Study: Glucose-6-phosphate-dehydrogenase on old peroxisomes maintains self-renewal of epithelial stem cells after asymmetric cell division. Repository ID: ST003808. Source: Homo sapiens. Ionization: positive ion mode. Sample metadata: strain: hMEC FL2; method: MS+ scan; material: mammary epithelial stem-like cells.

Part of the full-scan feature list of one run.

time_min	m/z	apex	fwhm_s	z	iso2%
0.44	403.200	1.8e3	16	-	-
0.71	437.200	5.5e4	12	-	-
0.98	433.200	4.9e3	10	-	-
1.25	433.100	4.5e3	16	-	-
1.70	433.100	1.8e3	26	-	-
1.76	427.100	1.3e3	10	-	-
2.07	616.100	5.3e3	26	-	-
2.07	452.200	3.0e3	16	-	-
2.10	432.200	1.9e3	12	-	-
2.17	403.200	4.9e3	14	-	-
2.27	404.200	1.3e3	24	-	-
2.71	532.400	4.8e3	14	-	-
2.78	567.400	6.2e3	16	-	-
2.88	486.200	7.0e3	20	-	-
2.92	531.400	3.8e4	31	-	-
2.92	488.400	3.1e4	16	-	-
3.02	551.400	3.7e4	16	-	-
3.05	973.700	4.8e3	12	-	-
3.29	554.200	2.0e3	14	-	-
3.87	488.200	1.8e3	20	-	-
3.93	529.400	4.1e4	18	-	-
4.27	551.400	2.2e3	18	-	-
4.37	524.400	6.6e3	26	-	-
4.54	430.200	1.3e3	16	-	-
4.88	402.200	8.6e3	12	-	-
4.92	751.700	9.6e3	8	-	-
4.95	752.700	2.2e4	18	-	-
5.05	445.400	2.1e4	14	-	-
5.36	408.200	1.3e4	20	-	-
5.39	485.400	1.6e3	14	-	-
5.46	530.400	2.0e3	20	-	-
5.83	464.100	1.8e3	12	-	-
6.44	413.200	1.7e4	12	1	-
6.54	450.400	2.1e4	18	-	-
7.02	413.200	2.9e3	14	-	-
7.25	538.100	8.0e3	12	-	-
7.53	411.400	5.9e3	12	-	-
7.63	702.100	5.6e3	8	-	-
8.34	554.400	1.6e3	14	-	-
8.58	548.400	2.6e3	12	-	-
8.58	553.400	2.5e3	18	-	-
8.58	614.100	2.1e3	10	-	-
8.61	612.100	4.5e3	18	-	-
8.61	549.400	1.9e3	10	-	-
8.95	430.400	2.4e3	18	-	-
9.66	678.400	1.5e4	20	-	-
9.73	704.400	6.8e4	14	-	-
10.27	570.400	2.3e4	8	-	-
11.32	536.100	2.8e4	10	-	-
12.68	612.100	4.3e4	12	-	-
12.71	610.100	9.2e4	10	-	-
12.85	681.400	1.1e5	14	-	-
15.22	815.700	7.0e4	20	-	-
15.87	814.700	2.7e4	16	-	-
16.17	813.700	3.6e4	18	-	-
16.54	647.400	1.9e5	12	1	9
16.58	680.400	5.2e3	24	-	-
16.88	842.700	6.4e3	16	-	-
16.98	815.700	9.4e4	14	1	-
16.98	813.700	2.9e4	20	-	-
17.15	817.700	1.3e4	16	-	-
17.76	816.700	9.1e3	20	-	-
17.80	663.400	4.0e3	14	-	-
17.93	680.400	5.7e3	41	-	-
18.20	906.200	6.2e3	10	-	-
18.20	908.200	3.5e3	12	-	-
18.71	680.400	4.9e3	24	-	-
18.85	898.700	4.2e3	12	-	-
19.15	872.700	3.3e3	33	-	-
19.15	843.700	3.0e3	33	-	-
19.22	899.700	3.0e3	28	-	-
19.36	680.400	5.6e3	31	-	-
19.43	980.200	6.0e3	8	-	-
19.43	873.700	2.1e3	14	-	-
19.63	898.700	3.7e3	39	-	-
19.63	663.400	2.0e3	16	-	-
19.76	723.400	2.5e3	20	-	-
20.04	647.400	2.4e3	12	-	-
20.24	408.200	2.7e3	12	-	-
20.37	680.400	1.1e4	26	1	-
20.51	880.700	7.2e4	8	1	-
20.58	901.700	6.4e3	39	-	-
20.61	927.700	5.5e3	20	-	-
20.68	818.700	5.6e3	10	-	-
20.75	900.700	6.8e3	45	-	-
20.75	681.400	5.3e3	20	-	-
20.78	926.700	5.0e3	22	-	-
21.09	846.700	5.8e4	12	1	-
21.12	820.700	6.5e4	12	1	-
21.12	863.700	1.4e4	8	-	-
21.19	888.800	1.1e4	12	-	-
21.43	830.800	1.2e6	10	1	-
21.43	822.700	2.3e5	6	-	-
21.43	871.800	1.4e5	10	1	18
21.43	828.700	1.2e5	10	-	-
21.43	834.700	3.8e4	18	-	-
21.46	848.700	2.5e5	12	1	-
21.46	875.800	2.4e5	10	-	-
21.53	900.700	7.2e4	10	-	-
21.73	903.800	4.6e5	12	-	-
21.76	877.700	6.9e5	12	-	-
21.76	902.800	4.1e5	14	-	-
21.76	850.700	3.5e5	10	1	-
21.93	852.800	1.5e5	14	1	-
21.97	878.800	4.3e5	14	1	-
21.97	930.800	1.6e5	10	1	-
21.97	852.700	1.5e5	12	-	-
22.00	904.800	6.0e5	12	-	-
22.00	878.700	5.2e5	12	1	-
22.10	836.700	6.9e4	8	-	-
22.17	881.800	7.8e4	10	-	-
22.20	906.800	2.4e5	10	1	-
22.34	986.800	1.3e5	10	-	-
22.34	934.800	6.0e4	14	-	-
22.51	988.900	7.3e4	14	1	-
22.54	964.900	1.1e4	18	-	-
22.61	878.700	9.3e3	14	-	-
22.68	990.900	3.7e4	20	1	40
22.68	964.800	2.1e4	18	-	-
22.71	965.900	1.8e4	8	-	-
22.85	993.800	4.9e3	14	-	-
23.09	663.400	3.4e3	35	-	-
23.22	553.400	1.7e3	14	-	-
23.26	408.200	3.9e3	16	-	-
23.29	422.200	1.9e3	18	-	-
23.70	680.400	8.2e3	67	-	-
23.73	548.400	2.2e3	31	-	-
23.97	648.400	1.3e3	14	-	-
24.27	663.400	2.8e3	26	-	-
24.34	680.400	5.5e3	16	-	-
24.54	681.400	4.1e3	49	-	-
25.05	680.400	7.7e3	55	-	-
25.12	408.200	4.3e3	18	-	-
25.32	431.000	1.6e3	18	-	-
25.53	408.200	4.1e3	14	-	-
25.87	663.400	2.0e3	12	-	-
25.90	680.400	7.1e3	30	-	-
26.07	408.200	2.9e3	26	-	-
26.17	681.400	3.3e3	22	-	-
26.54	430.900	3.7e3	22	-	-
26.54	430.200	1.8e3	18	-	-
26.88	430.400	1.4e3	16	-	-
27.19	403.000	7.9e2	14	-	-
27.29	450.200	9.8e2	8	-	-
28.04	405.100	7.5e2	16	-	-
28.44	422.200	5.7e2	18	-	-
28.88	450.400	1.4e3	20	-	-
29.19	424.900	9.2e2	14	-	-
29.56	430.400	2.1e3	16	-	-
30.34	437.200	6.4e2	16	-	-
30.58	401.000	7.0e2	10	-	-
30.61	430.400	1.5e3	26	-	-
30.78	404.200	1.0e3	20	-	-
30.78	450.200	7.5e2	12	-	-
